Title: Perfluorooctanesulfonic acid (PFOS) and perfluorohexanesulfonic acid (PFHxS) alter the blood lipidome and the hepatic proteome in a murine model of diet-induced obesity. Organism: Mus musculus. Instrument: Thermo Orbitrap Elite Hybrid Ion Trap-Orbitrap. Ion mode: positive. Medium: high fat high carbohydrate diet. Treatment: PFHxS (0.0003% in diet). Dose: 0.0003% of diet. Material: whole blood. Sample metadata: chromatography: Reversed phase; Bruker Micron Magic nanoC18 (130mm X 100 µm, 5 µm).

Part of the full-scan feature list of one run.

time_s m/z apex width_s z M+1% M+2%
14 370.314 4.8e4 17 - - -
14 384.329 3.3e4 17 - - -
26 353.157 4.0e4 21 - - -
30 441.297 1.2e5 19 - - -
34 353.070 3.0e5 16 - - -
41 376.259 1.2e7 20 1 17 -
41 398.241 9.4e6 20 1 17 -
41 413.073 1.6e6 21 1 17 15
41 489.070 4.0e5 23 - - -
41 685.435 3.4e5 38 1 61 -
41 785.164 2.4e5 48 - - -
41 589.343 2.3e5 36 - - -
41 691.155 1.6e5 24 - - -
45 616.176 3.6e6 55 1 35 -
45 427.089 8.5e5 20 1 23 -
45 663.453 8.2e5 34 1 42 -
45 653.190 6.1e5 35 1 46 29
45 689.158 5.1e5 36 - - -
45 783.167 4.9e5 48 - - -
45 393.286 3.5e5 13 - - -
45 686.200 2.7e5 28 - - -
45 373.044 2.2e5 35 - - -
49 355.070 7.2e7 38 1 21 17
49 615.139 4.9e7 44 1 54 29
49 1003.243 4.2e7 47 1 92 80
49 593.158 4.0e7 56 1 53 32
49 963.251 3.6e7 50 1 97 82
49 577.126 3.5e7 66 1 50 27
49 429.089 2.9e7 40 1 26 17
49 503.108 1.8e7 72 1 35 22
49 351.091 9.0e6 17 1 3 10
49 415.037 8.8e6 44 1 23 17
49 489.055 4.9e6 95 1 32 23
49 359.028 4.6e6 92 1 19 -
49 400.985 2.5e6 38 1 23 18
49 947.219 2.4e6 50 1 89 -
49 358.066 1.6e6 23 - - -
49 418.995 1.3e6 40 1 28 -
49 609.310 1.1e6 102 - - -
49 352.090 1.1e6 20 - - -
49 505.087 9.7e5 99 1 48 27
49 373.080 9.6e5 74 1 22 -
49 521.257 9.5e5 66 - - -
49 1018.259 9.0e5 84 - - -
49 762.591 7.2e5 95 - - -
49 481.262 6.4e5 44 1 34 -
49 477.231 6.2e5 48 - - -
49 569.314 5.5e5 85 - - -
49 437.236 5.5e5 44 - - -
49 393.210 4.6e5 42 - - -
49 433.082 4.0e5 65 - - -
49 507.101 3.8e5 75 - - -
49 807.572 3.6e5 72 - - -
49 639.088 3.3e5 24 - - -
49 402.964 3.1e5 74 - - -
49 566.286 3.0e5 99 - - -
49 496.340 3.0e5 23 - - -
49 373.104 3.0e5 20 - - -
49 433.204 2.9e5 35 - - -
49 633.338 2.7e5 53 - - -
49 357.013 2.6e5 32 - - -
49 545.286 2.5e5 20 - - -
49 375.095 2.2e5 28 - - -
49 989.268 2.1e5 24 - - -
49 543.301 1.9e5 24 - - -
49 545.317 1.9e5 31 - - -
49 523.304 1.5e5 21 - - -
51 563.090 7.6e5 24 1 44 -
51 786.601 7.4e5 102 - - -
51 525.288 5.7e5 76 - - -
51 1023.237 2.5e5 66 - - -
51 357.050 2.5e5 44 - - -
51 775.604 2.2e5 40 - - -
51 600.114 2.0e5 39 - - -
54 487.092 2.9e6 25 1 23 19
54 784.167 3.3e5 54 - - -
54 987.270 2.3e5 27 - - -
54 631.353 2.2e5 36 - - -
54 476.003 2.1e5 44 - - -
58 1038.270 6.7e6 78 1 87 56
58 949.218 1.7e6 47 1 55 25
58 911.214 1.5e6 78 1 78 53
58 746.605 1.4e6 95 1 47 -
58 409.175 8.7e5 15 - - -
58 653.335 7.9e5 106 - - -
58 806.569 7.3e5 78 - - -
58 697.361 6.8e5 99 1 40 -
58 720.590 6.5e5 81 - - -
58 732.554 5.2e5 99 - - -
58 991.210 4.1e5 80 - - -
58 741.387 4.0e5 102 - - -
58 492.051 3.1e5 44 - - -
58 812.615 2.9e5 47 - - -
58 690.158 2.7e5 31 - - -
58 522.260 2.3e5 61 - - -
58 657.367 2.3e5 40 - - -
61 760.585 5.7e6 99 1 48 -
61 913.193 2.1e6 89 - - -
61 667.176 1.8e6 89 - - -
61 725.164 1.7e6 78 1 62 41
61 915.191 1.5e6 89 - - -
61 565.283 1.2e6 82 - - -
61 1017.258 1.1e6 84 - - -
61 1190.303 8.4e5 71 - - -
61 1019.257 7.9e5 84 1 55 -
61 860.201 7.5e5 80 1 30 -
61 669.173 6.2e5 84 - - -
61 637.108 6.0e5 30 1 46 -
61 579.106 5.2e5 95 - - -
61 1043.264 4.9e5 62 - - -
61 654.124 3.6e5 92 - - -
61 613.340 3.4e5 70 - - -
61 1083.260 3.3e5 81 - - -
61 618.182 3.2e5 42 - - -
61 753.613 2.9e5 56 - - -
61 567.299 2.8e5 38 - - -
61 589.312 2.7e5 38 - - -
61 706.538 2.6e5 54 - - -
61 420.992 2.5e5 40 - - -
61 1138.250 2.2e5 49 - - -
61 1192.302 2.0e5 19 - - -
64 765.156 2.0e6 86 1 54 46
64 799.182 1.5e6 71 - - -
64 549.022 3.6e5 95 - - -
64 1118.283 3.4e5 63 - - -
66 411.094 8.4e7 14 1 32 18
66 389.112 1.7e6 14 - - -
66 427.106 1.1e6 85 - - -
66 415.087 7.4e5 12 - - -
66 395.120 3.8e5 32 - - -
70 425.109 8.0e6 72 - - -
70 784.585 6.6e5 95 - - -
70 637.093 4.0e5 92 - - -
70 1333.344 2.3e5 36 - - -
72 561.111 5.0e6 17 1 38 23
72 734.569 3.4e6 89 - - -
72 1115.285 3.0e6 77 1 50 24
72 521.118 1.6e6 86 1 36 28
72 1263.323 7.7e5 69 1 56 26
72 1021.235 3.8e5 65 - - -
72 727.143 3.3e5 68 - - -
72 803.179 1.9e5 47 - - -
75 815.214 1.3e7 65 1 70 54
75 1111.288 8.2e6 75 - - -
75 1037.269 6.7e6 75 - - -
75 1041.266 2.0e6 71 1 49 -
75 1260.326 1.4e6 74 1 103 81
75 800.183 1.2e6 65 1 71 -
75 1191.302 4.5e5 75 - - -
75 787.604 4.1e5 99 - - -
75 669.156 3.4e5 68 - - -
79 855.206 1.7e7 78 1 72 53
79 1112.288 9.3e6 75 1 92 58
79 1185.306 3.7e6 71 1 113 103
79 758.569 3.5e6 99 1 46 -
79 1300.318 1.0e6 89 - - -
79 668.176 9.7e5 81 - - -
79 840.194 8.8e5 78 - - -
79 1334.346 2.6e5 50 1 113 -
79 607.621 2.1e5 47 - - -
79 769.152 2.1e5 43 - - -
81 860.183 5.8e5 28 1 43 -
81 1097.257 2.9e5 56 1 74 -
84 810.600 1.7e6 99 1 52 -
84 858.185 1.5e6 28 - - -
84 1259.325 1.1e6 78 - - -
84 1157.277 6.4e5 85 - - -
84 802.180 4.9e5 60 - - -
84 1303.317 4.8e5 85 - - -
84 1095.256 3.6e5 71 - - -
84 834.601 2.3e5 37 - - -
88 651.145 3.5e6 84 1 49 33
88 735.572 1.6e6 89 1 29 -
88 501.108 9.9e5 75 1 32 -
88 563.074 8.0e5 92 1 49 40
88 711.127 4.3e5 42 1 55 -
88 1022.236 3.6e5 65 - - -
88 670.174 2.8e5 63 - - -
88 1165.295 2.8e5 95 - - -
88 587.327 2.7e5 67 - - -
91 485.113 1.8e8 16 1 43 23
91 445.120 2.4e7 16 1 22 14
91 463.131 7.3e6 16 1 29 18
91 519.139 7.2e6 99 1 32 23
91 373.098 3.1e6 16 - - -
91 489.105 2.2e6 16 - - -
91 480.157 1.2e6 16 - - -
91 447.099 1.1e6 68 1 32 21
91 506.104 1.0e6 78 - - -
91 774.601 4.6e5 99 - - -
91 531.408 4.5e5 92 - - -
91 431.068 4.2e5 66 - - -
91 788.617 3.2e5 87 - - -
91 655.121 2.5e5 36 - - -
94 889.233 4.8e7 64 1 87 73
94 741.195 7.0e6 71 1 65 42
94 873.201 3.5e6 68 1 74 57
94 857.185 2.1e6 28 - - -
94 361.025 5.7e5 103 - - -
94 475.004 5.5e5 95 - - -
